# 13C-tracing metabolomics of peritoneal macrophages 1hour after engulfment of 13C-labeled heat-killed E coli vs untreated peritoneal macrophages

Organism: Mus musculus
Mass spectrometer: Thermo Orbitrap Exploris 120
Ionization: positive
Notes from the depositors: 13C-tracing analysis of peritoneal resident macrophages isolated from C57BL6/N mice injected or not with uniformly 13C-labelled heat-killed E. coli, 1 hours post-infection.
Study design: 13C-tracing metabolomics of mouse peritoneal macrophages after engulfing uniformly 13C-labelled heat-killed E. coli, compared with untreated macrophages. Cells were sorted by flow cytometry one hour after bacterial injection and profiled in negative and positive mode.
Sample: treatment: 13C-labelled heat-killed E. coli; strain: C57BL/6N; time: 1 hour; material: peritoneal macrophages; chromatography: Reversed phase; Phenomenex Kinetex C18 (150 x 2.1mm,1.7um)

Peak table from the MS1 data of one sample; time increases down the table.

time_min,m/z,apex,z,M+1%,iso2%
2.83,179.129,1.2e5,-,-,-
2.83,178.109,1.2e5,-,-,-
2.83,399.349,6.8e4,-,-,-
2.83,378.358,6.2e4,-,-,-
2.84,745.558,9.5e5,-,-,-
2.84,399.211,2.7e5,1,23,-
2.84,333.300,2.3e5,1,22,-
2.84,747.513,2.0e5,-,-,-
2.84,731.579,9.1e4,-,-,-
2.84,700.528,8.1e4,1,54,-
2.84,690.563,7.9e4,-,-,-
2.84,752.559,9.9e5,-,-,-
2.84,377.229,2.4e5,-,-,-
2.84,80.504,1.3e5,-,-,-
2.84,82.729,9.5e4,-,-,-
2.84,727.543,6.6e4,-,-,-
2.85,110.522,1.3e5,-,-,-
2.85,596.510,6.9e4,1,47,-
2.85,601.465,5.8e4,-,-,-
2.86,534.319,6.6e4,-,-,-
2.86,431.183,5.4e5,1,18,14
2.86,409.201,2.1e5,1,18,-
2.87,297.290,9.1e4,-,-,-
2.87,176.120,6.2e4,-,-,-
2.88,110.071,1.3e6,-,-,-
2.88,97.076,1.2e6,-,-,-
2.88,111.092,1.1e6,-,-,-
2.88,113.071,1.1e6,-,-,-
2.88,101.071,1.0e6,-,-,-
2.88,112.087,9.6e5,-,-,-
2.88,153.113,8.8e5,-,-,-
2.88,99.092,5.7e5,-,-,-
2.88,151.098,5.1e5,-,-,-
2.88,167.129,5.0e5,-,-,-
2.88,163.098,5.0e5,-,-,-
2.88,122.071,4.7e5,-,-,-
2.88,165.114,4.3e5,-,-,-
2.88,155.129,3.9e5,-,-,-
2.88,138.103,3.5e5,-,-,-
2.88,140.082,3.4e5,-,-,-
2.88,113.108,3.3e5,-,-,-
2.88,136.087,3.2e5,-,-,-
2.88,140.118,3.0e5,-,-,-
2.88,169.145,2.9e5,-,-,-
2.88,149.082,2.8e5,-,-,-
2.88,194.140,2.7e5,-,-,-
2.88,152.118,2.6e5,-,-,-
2.88,101.108,2.5e5,-,-,-
2.88,114.103,2.4e5,-,-,-
2.88,192.124,2.4e5,-,-,-
2.88,179.129,2.3e5,-,-,-
2.88,70.065,2.1e5,-,-,-
2.88,86.079,2.1e5,-,-,-
2.88,161.082,2.0e5,-,-,-
2.88,178.109,2.0e5,-,-,-
2.88,129.066,1.9e5,-,-,-
2.88,180.124,1.8e5,-,-,-
2.88,177.113,1.7e5,-,-,-
2.88,150.103,1.7e5,-,-,-
2.88,103.087,1.7e5,-,-,-
2.88,181.145,1.7e5,-,-,-
2.88,109.076,1.6e5,-,-,-
2.88,98.071,1.6e5,-,-,-
2.88,72.081,1.5e5,-,-,-
2.88,179.093,1.5e5,-,-,-
2.88,142.098,1.5e5,-,-,-
2.88,76.039,1.3e5,-,-,-
2.88,190.109,1.3e5,-,-,-
2.88,84.064,1.3e5,-,-,-
2.88,175.098,1.3e5,-,-,-
2.88,196.156,1.2e5,-,-,-
2.88,115.087,1.2e5,-,-,-
2.88,137.082,1.1e5,-,-,-
2.88,107.061,1.1e5,-,-,-
2.88,176.093,1.0e5,-,-,-
2.88,202.109,1.0e5,-,-,-
2.88,167.093,9.0e4,-,-,-
2.88,110.522,8.9e4,-,-,-
2.88,148.087,8.4e4,-,-,-
2.88,204.124,8.3e4,-,-,-
2.88,188.093,7.6e4,-,-,-
2.88,457.823,7.6e4,-,-,-
2.88,200.093,7.0e4,-,-,-
2.88,101.035,5.9e5,-,-,-
2.88,330.246,2.4e5,1,21,-
2.88,115.050,2.0e5,-,-,-
2.88,131.082,1.6e5,-,-,-
2.88,96.068,1.1e5,-,-,-
2.88,125.071,8.6e4,-,-,-
2.88,170.092,5.9e4,-,-,-
2.88,718.539,1.0e6,1,43,9
2.88,685.436,8.3e5,1,45,13
2.88,792.554,5.9e5,-,-,-
2.88,232.182,1.2e5,-,-,-
2.88,768.492,5.6e4,1,65,-
2.89,680.481,5.4e5,-,-,-
2.89,663.454,5.3e5,-,-,-
2.89,753.563,4.9e5,-,-,-
2.89,746.510,4.5e5,-,-,-
2.89,726.537,2.7e5,-,-,-
2.89,480.309,9.0e4,1,34,-
2.89,557.439,6.3e4,-,-,-
2.89,552.484,5.9e4,-,-,-
2.90,124.087,9.5e5,-,-,-
2.90,97.076,6.8e5,-,-,-
2.90,113.071,6.4e5,-,-,-
2.90,101.071,6.4e5,-,-,-
2.90,113.108,2.1e5,-,-,-
2.91,99.056,1.0e6,-,-,-
2.91,282.279,9.0e5,1,19,-
2.91,110.522,1.4e5,-,-,-
2.92,708.512,3.5e5,1,49,-
2.92,664.457,2.8e5,-,-,-
2.92,793.559,2.6e5,-,-,-
2.92,681.484,2.4e5,1,26,-
2.92,482.361,9.2e4,-,-,-
2.92,815.540,6.0e4,-,-,-
2.92,706.593,5.8e4,-,-,-
2.94,716.553,8.0e4,1,40,-
2.94,721.507,6.9e4,-,-,-
2.94,356.262,5.7e4,-,-,-
2.94,389.727,5.5e4,-,-,-
2.94,160.074,8.2e4,-,-,-
2.94,176.106,6.4e4,-,-,-
2.95,369.298,5.1e5,1,24,-
2.95,364.342,2.3e5,1,23,-
2.95,677.482,9.9e4,-,-,-
2.95,347.315,5.7e4,-,-,-
2.96,140.082,2.7e5,-,-,-
2.96,136.087,2.2e5,-,-,-
2.96,672.526,1.5e5,1,41,-
2.96,179.129,1.3e5,-,-,-
2.96,325.271,1.1e5,-,-,-
2.96,202.109,8.6e4,-,-,-
2.96,166.134,6.9e4,-,-,-
2.96,125.071,6.0e4,-,-,-
2.96,127.087,5.7e4,-,-,-
2.96,169.108,5.7e4,-,-,-
2.96,124.087,1.1e6,1,5,-
2.96,87.092,9.6e5,-,-,-
2.96,99.056,9.4e5,-,-,-
2.96,110.071,8.7e5,1,4,-
2.96,126.103,8.2e5,1,6,-
2.96,97.076,8.1e5,-,-,-
2.96,128.118,7.7e5,1,6,-
2.96,113.071,7.7e5,-,-,-
2.96,111.092,7.1e5,-,-,-
2.96,101.071,6.4e5,-,-,-
2.96,153.113,5.5e5,-,-,-
2.96,112.087,5.4e5,-,-,-
2.96,101.035,4.2e5,-,-,-
2.96,151.098,4.0e5,-,-,-
2.96,163.098,3.8e5,-,-,-
2.96,167.129,3.5e5,-,-,-
2.96,165.113,3.4e5,-,-,-
2.96,122.071,3.0e5,-,-,-
2.96,155.129,2.9e5,-,-,-
2.96,74.060,2.8e5,-,-,-
2.96,99.092,2.6e5,-,-,-
2.96,138.103,2.4e5,-,-,-
2.96,113.108,2.3e5,-,-,-
2.96,194.140,2.2e5,-,-,-
2.96,706.496,2.2e5,1,57,-
2.96,192.124,2.0e5,-,-,-
2.96,161.082,1.8e5,-,-,-
2.96,169.145,1.7e5,-,-,-
2.96,149.082,1.7e5,-,-,-
2.96,178.109,1.6e5,-,-,-
2.96,95.061,1.6e5,-,-,-
2.96,123.079,1.5e5,-,-,-
2.96,181.145,1.4e5,-,-,-
2.96,177.113,1.3e5,-,-,-
2.96,180.124,1.2e5,-,-,-
2.96,98.072,1.2e5,-,-,-
2.96,150.103,1.2e5,-,-,-
2.96,109.076,1.2e5,-,-,-
2.96,190.109,1.2e5,-,-,-
2.96,114.103,1.2e5,-,-,-
2.96,196.156,1.0e5,-,-,-
2.96,208.156,1.0e5,-,-,-
2.96,125.107,1.0e5,-,-,-
2.96,175.098,1.0e5,-,-,-
2.96,137.082,8.3e4,-,-,-
2.96,447.347,8.2e4,-,-,-
2.96,154.134,7.7e4,-,-,-
2.96,204.124,7.7e4,-,-,-
2.96,119.082,7.5e4,-,-,-
2.96,665.461,7.3e4,-,-,-
2.96,176.093,7.2e4,-,-,-
2.96,148.087,7.0e4,-,-,-
2.96,86.060,6.9e4,-,-,-
2.96,188.093,6.9e4,-,-,-
2.96,142.134,6.8e4,-,-,-
2.96,219.135,6.7e4,-,-,-
2.96,167.093,6.3e4,-,-,-
2.96,233.151,5.8e4,-,-,-
2.96,170.092,5.7e4,-,-,-
2.96,220.156,5.7e4,-,-,-
2.96,166.097,5.5e4,-,-,-
2.97,633.455,1.1e5,-,-,-
